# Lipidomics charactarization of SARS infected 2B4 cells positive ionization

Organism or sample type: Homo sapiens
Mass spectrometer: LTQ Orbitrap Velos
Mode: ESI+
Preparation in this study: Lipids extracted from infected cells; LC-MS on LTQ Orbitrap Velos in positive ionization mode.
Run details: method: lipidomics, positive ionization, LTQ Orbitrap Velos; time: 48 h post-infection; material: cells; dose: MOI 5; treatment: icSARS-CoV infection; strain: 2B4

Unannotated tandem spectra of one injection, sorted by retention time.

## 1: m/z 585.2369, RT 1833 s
211.1473 19
270.3114 2
297.2018 5
298.2578 7
299.3175 3
339.9782 14
528.4296 5
529.3484 16
566.4928 8
568.0632 100

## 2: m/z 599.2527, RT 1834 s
203.1472 3
225.1404 36
269.1969 4
313.2199 61
313.9605 3
339.9815 18
542.3295 2
543.3367 7
580.7402 6
581.6197 15
582.2293 100

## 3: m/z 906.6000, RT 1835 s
184.0615 7
265.0146 7
299.3345 6
522.4672 6
605.5984 14
607.5546 8
611.6171 5
645.7333 13
646.5869 39
648.5099 5
681.8241 7
710.3555 7
716.5413 6
721.4922 14
734.6479 6
765.6917 8
770.6523 5
785.7039 8
805.4818 6
820.5458 6
846.1351 7
847.5015 7
850.5925 9
851.4443 6
860.5020 7
861.9424 5
862.9453 5
870.6696 16
871.7349 18
876.5964 6
877.4836 12
888.6972 100
889.7831 13
892.0087 7
897.8214 5
906.5980 57

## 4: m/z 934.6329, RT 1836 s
283.0631 11
287.0384 8
527.3729 9
532.5139 4
583.3781 5
605.5482 8
606.2869 3
618.6788 3
636.4258 3
639.5538 3
652.6095 19
666.2668 3
673.5416 15
674.5773 93
675.4920 10
676.9634 3
688.3880 4
693.2003 41
696.4911 5
731.5922 25
748.8330 11
749.5104 100
787.5255 10
794.7043 4
804.9175 11
805.5875 27
815.5768 4
843.7176 6
849.5218 4
861.6369 4
874.8536 7
899.5525 19
902.6786 3
916.6298 41
917.8030 12
923.3713 7

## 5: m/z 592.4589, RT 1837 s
104.1066 100
124.9993 5
184.0725 24
298.3092 37
299.3123 3
321.2045 10
574.4813 4

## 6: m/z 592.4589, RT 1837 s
184.0243 2
265.1650 4
298.2887 100
299.1729 2
321.1872 19
536.3280 3
574.5009 42
575.2798 5

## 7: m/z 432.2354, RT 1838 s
98.9837 100
100.9451 7
101.9100 9
141.0378 9
208.9523 11
210.9481 18
311.2940 21
312.2957 27
375.1913 8
376.1721 11
390.8767 10
397.3064 13
414.0858 12
425.3390 9

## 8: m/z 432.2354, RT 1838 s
164.9952 4
167.0723 3
206.1875 3
208.8832 4
210.9624 3
268.1499 5
273.2700 3
298.3109 3
299.3357 6
305.1709 8
306.2022 9
311.2759 26
312.2740 32
313.3598 5
318.8922 7
320.9157 29
322.0252 4
322.9384 15
326.2023 5
342.7607 6
344.0306 12
375.2369 12
376.2988 17
377.2735 2
385.3354 4
386.3045 7
387.2225 3
389.2109 3
395.3846 3
396.3200 7
397.2903 5
403.3543 3
404.3439 3
413.3322 17
414.2517 51
415.2854 100

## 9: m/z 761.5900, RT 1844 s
184.0133 100
185.0181 17
506.4254 6
507.5089 7
576.5474 5
605.5759 3
606.6213 3
607.5756 23
743.5847 21
744.5574 3

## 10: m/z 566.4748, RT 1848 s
270.2192 4
271.2155 4
272.2280 4
295.1298 14
298.2708 82
299.3247 2
316.2734 19
356.2114 7
440.3053 4
509.4638 2
510.3380 7
528.3499 4
530.3223 6
548.4753 100
549.4705 16

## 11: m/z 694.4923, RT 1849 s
184.0596 27
185.0633 4
309.2374 3
319.2618 6
337.2995 11
426.1695 3
514.5356 12
532.5834 5
560.5134 2
582.3707 2
607.3809 100
607.9928 7
621.3962 2
634.5506 2
637.3802 3
638.4460 27
658.5028 2
659.5678 2
666.4862 2
676.4892 28
677.4456 8

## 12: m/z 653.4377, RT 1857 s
157.0313 4
159.1004 3
169.0300 5
171.0224 3
173.0789 3
185.0578 3
199.0843 6
201.1030 5
213.1159 4
229.0471 5
239.1835 4
251.1044 7
259.0378 9
267.1549 5
277.0784 6
279.0399 4
295.2610 4
313.2974 4
341.2681 18
342.2338 6
365.3016 7
367.3494 13
369.2418 11
383.2950 5
515.3337 31
517.3427 25
533.3282 75
541.2535 5
569.3632 4
579.4340 3
597.3389 38
598.3213 4
625.4046 7
634.7195 7
635.4525 100
636.4037 4

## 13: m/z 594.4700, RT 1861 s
104.1065 100
105.1097 28
106.1101 3
124.9991 8
184.0723 38
185.0762 10
186.0768 6
298.3091 18
299.3121 23
300.3152 5
321.2047 6
322.2078 8
323.2127 2

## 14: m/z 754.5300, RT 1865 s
183.9930 100
184.9910 27
185.9910 10
392.2576 3
613.4184 12
695.4905 7
698.3548 2
736.5110 12
737.5813 5

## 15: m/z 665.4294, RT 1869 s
154.0867 2
154.8981 2
159.8563 2
179.9355 2
184.0725 27
185.0755 4
235.8833 2
236.9697 2
256.7641 2
331.1442 14
336.7345 2
371.2272 3
379.7814 2
380.0803 2
387.2059 100
441.1734 3
443.2686 88
453.8640 2
479.2324 17
495.2604 4
496.2643 4
497.2387 29
499.3309 5
535.2954 34
553.3016 20
589.5027 2
591.3566 49
609.3671 5
623.1825 3
647.4190 83
665.4380 6

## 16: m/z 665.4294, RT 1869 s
443.2383 8
499.3086 7
553.3181 5
591.3839 12
609.3391 62
609.9603 3
647.4227 100
648.1147 4

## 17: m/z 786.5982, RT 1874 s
184.0371 100
185.0107 3
395.2762 2
520.3365 3
522.3929 6
601.5508 18
632.6055 5
645.5889 4
727.5031 3
768.6310 49
769.6046 3

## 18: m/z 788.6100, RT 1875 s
183.9838 24
504.3228 2
522.3434 22
603.5067 100
604.1776 3
770.5715 15

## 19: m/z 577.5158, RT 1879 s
121.0386 1
123.0945 2
125.0671 1
135.0417 3
137.0705 3
149.0761 3
151.0843 3
163.0512 2
165.1036 2
177.1493 1
179.1151 1
191.1294 1
195.0796 1
219.1733 1
221.2202 2
237.1762 4
239.1940 20
247.1839 8
265.2289 36
267.2225 2
293.2670 1
297.3437 1
303.3235 1
313.3152 2
321.2554 11
341.3163 2
503.4814 8
521.3950 3
559.4504 5
560.4511 1
569.0367 1
577.5203 100

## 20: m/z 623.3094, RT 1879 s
249.1902 2
267.2256 43
321.9959 20
357.0210 4
511.2847 10
567.3193 100
568.0351 4
604.5793 2
606.2036 73

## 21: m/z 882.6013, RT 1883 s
107.0090 4
184.0725 100
185.0768 5
206.9967 5
213.1973 4
228.8621 4
254.8106 4
274.9052 6
283.0173 29
286.9902 6
303.2700 4
349.9230 4
363.0587 5
372.7241 4
535.7627 4
586.6748 4
669.7458 5
704.4640 5
795.4828 6
812.6364 4
882.5882 11

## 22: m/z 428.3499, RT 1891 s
123.0535 3
185.1681 3
243.0407 13
270.2210 6
288.2657 42
299.0106 82
309.3190 6
311.2790 11
316.2524 5
318.9060 5
340.9954 7
355.0028 100
355.7061 2
372.2362 7
382.3998 2
409.4240 6
410.4345 29
411.2835 25

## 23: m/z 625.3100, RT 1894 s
201.1538 2
203.0877 4
267.2129 27
268.2125 8
269.2135 15
313.3523 3
322.0709 5
323.0238 4
323.9809 11
339.2630 71
341.2495 30
512.3610 4
513.2922 8
533.4748 2
567.3848 3
568.3248 32
569.3198 87
570.2562 3
578.6035 3
579.4609 2
591.3274 3
606.7000 9
608.1720 100

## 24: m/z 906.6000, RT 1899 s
184.0998 5
286.1088 5
291.1741 5
312.2923 5
488.1530 7
530.4841 6
538.4285 6
578.6165 6
588.5253 5
592.6239 5
594.5379 5
607.6140 7
623.3057 7
626.5065 8
643.5934 7
645.6513 6
646.5598 71
647.5811 6
661.5266 5
800.7012 7
808.5973 6
821.6929 9
828.8524 5
846.6077 8
856.6049 5
863.2036 6
870.7776 10
871.6814 6
872.6487 9
877.5959 10
878.6718 5
880.2178 5
888.7442 100
889.6303 12
892.0990 20
897.7134 10

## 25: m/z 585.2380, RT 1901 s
95.0850 3
109.1006 3
267.1141 3
270.2054 5
271.2095 3
297.1681 4
298.3094 7
323.1761 8
340.0020 3
340.3557 16
341.3589 27
342.3627 3
403.2017 16
417.1508 6
417.2149 14
459.2647 4
473.2752 100
529.3401 48
566.5333 2

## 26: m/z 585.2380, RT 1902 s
211.1656 5
340.1540 6
341.3192 6
473.2708 9
528.5118 2
529.3431 100
566.6064 4
567.6193 8
568.2509 18

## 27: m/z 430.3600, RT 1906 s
98.9837 14
208.9511 4
311.2928 100
342.0150 2
360.0262 4

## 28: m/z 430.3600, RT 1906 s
242.9804 2
244.0593 5
245.1010 3
299.9287 27
301.0691 27
311.2781 100
312.2657 3
318.8229 7
320.8996 12
328.2789 3
340.9672 3
342.0276 8
343.1058 3
356.3603 29
357.1827 45
366.3466 2
374.2557 3
411.3571 2
412.4501 21
413.2622 14

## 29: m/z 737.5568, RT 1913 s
183.9922 77
185.0189 10
255.2352 3
263.2838 9
265.2331 2
311.2933 2
379.3643 3
401.3141 2
425.3450 2
455.3019 3
475.2897 11
552.5955 9
553.4711 2
578.6824 3
595.8001 7
596.4772 100
597.2466 4
601.5850 5
613.6407 3
639.4120 4
667.3777 2
678.6704 4
679.5277 5
681.4528 10
701.5906 3
702.6647 2
719.4962 25
720.4349 9

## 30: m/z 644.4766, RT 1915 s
132.1182 26
184.0626 6
191.1231 8
215.1505 6
265.1598 7
267.2724 10
285.2191 6
286.3010 6
287.2673 8
305.2117 5
307.2799 6
341.3316 30
355.3519 13
359.3297 22
360.3922 18
363.3700 12
385.1572 11
397.3719 7
475.3333 5
476.4812 7
483.3450 9
503.4106 10
514.4040 6
557.3651 9
570.4863 8
582.5513 12
587.4741 6
588.4615 32
589.4133 20
598.5627 7
609.3164 30
614.6337 7
625.6591 14
626.4769 80
627.4372 100
635.4956 12

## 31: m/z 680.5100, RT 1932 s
184.0725 100
185.0761 27
186.0767 12

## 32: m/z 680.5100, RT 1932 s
184.0203 100
184.9963 30
186.0012 11
624.3902 4

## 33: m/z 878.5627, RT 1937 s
184.0338 100
536.5463 12
550.3608 4
554.5668 3
568.4717 5
578.5562 4
579.5740 5
605.6478 2
860.6400 47
861.8368 3

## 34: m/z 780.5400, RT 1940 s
183.9931 100
185.0012 31
186.0083 9
423.4050 2
529.3866 2
547.4193 10
548.3697 22
549.4114 3
593.4184 5
622.5214 5
638.3674 2
639.6076 11
721.4565 2
734.6643 3
762.4606 10
763.4696 2

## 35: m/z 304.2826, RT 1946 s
74.1082 6
107.0696 4
122.0570 79
123.1131 5
124.9139 4
135.0951 6
137.0898 6
149.1492 15
152.0652 4
163.1991 9
164.1827 15
178.1760 6
191.1491 9
192.1301 7
193.1680 4
205.2305 9
207.0540 5
219.2797 10
222.2513 6
228.2049 5
230.2316 6
242.2693 4
247.2525 11
248.2665 22
249.1359 4
256.2929 100
258.2435 29
259.2773 5
261.3247 6
268.1933 6
276.2480 12
285.2569 6
286.2160 89
287.1946 60
288.0889 9
291.9264 4

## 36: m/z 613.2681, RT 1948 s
239.1909 42
327.3318 2
339.9863 15
594.6579 3
596.1876 100

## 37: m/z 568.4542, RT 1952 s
297.1282 6
298.2676 100
299.2811 3
316.2856 2
511.2607 2
512.2635 15
550.4806 6
568.4578 40

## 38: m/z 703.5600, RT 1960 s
183.9935 100
185.0655 22
186.0496 9
644.5327 2
685.5357 18

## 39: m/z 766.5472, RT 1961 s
184.0201 100
185.0672 3
364.3353 3
375.2709 2
377.2257 3
403.2938 6
406.2567 4
581.5195 2
583.4055 3
625.5462 45
668.5089 3
679.4094 4
706.5746 4
707.4559 3
748.5213 19
749.5417 11
766.5531 7

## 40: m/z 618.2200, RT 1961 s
240.2144 5
242.1949 4
259.2529 6
265.2800 10
277.1974 12
279.1890 8
280.1888 24
285.2542 5
308.2982 10
309.3509 4
316.2551 5
333.2650 11
335.3021 6
339.3292 14
341.2498 100
342.2514 31
343.2704 5
455.3497 4
477.3824 6
501.4927 5
505.2421 4
543.4485 11
557.3511 7
558.3694 13
559.4260 5
561.4266 21
562.3870 63
572.4332 6
573.4285 6
574.4854 5
582.4363 11
583.4423 11
599.4858 46
600.4348 73
601.2714 60
609.3046 8
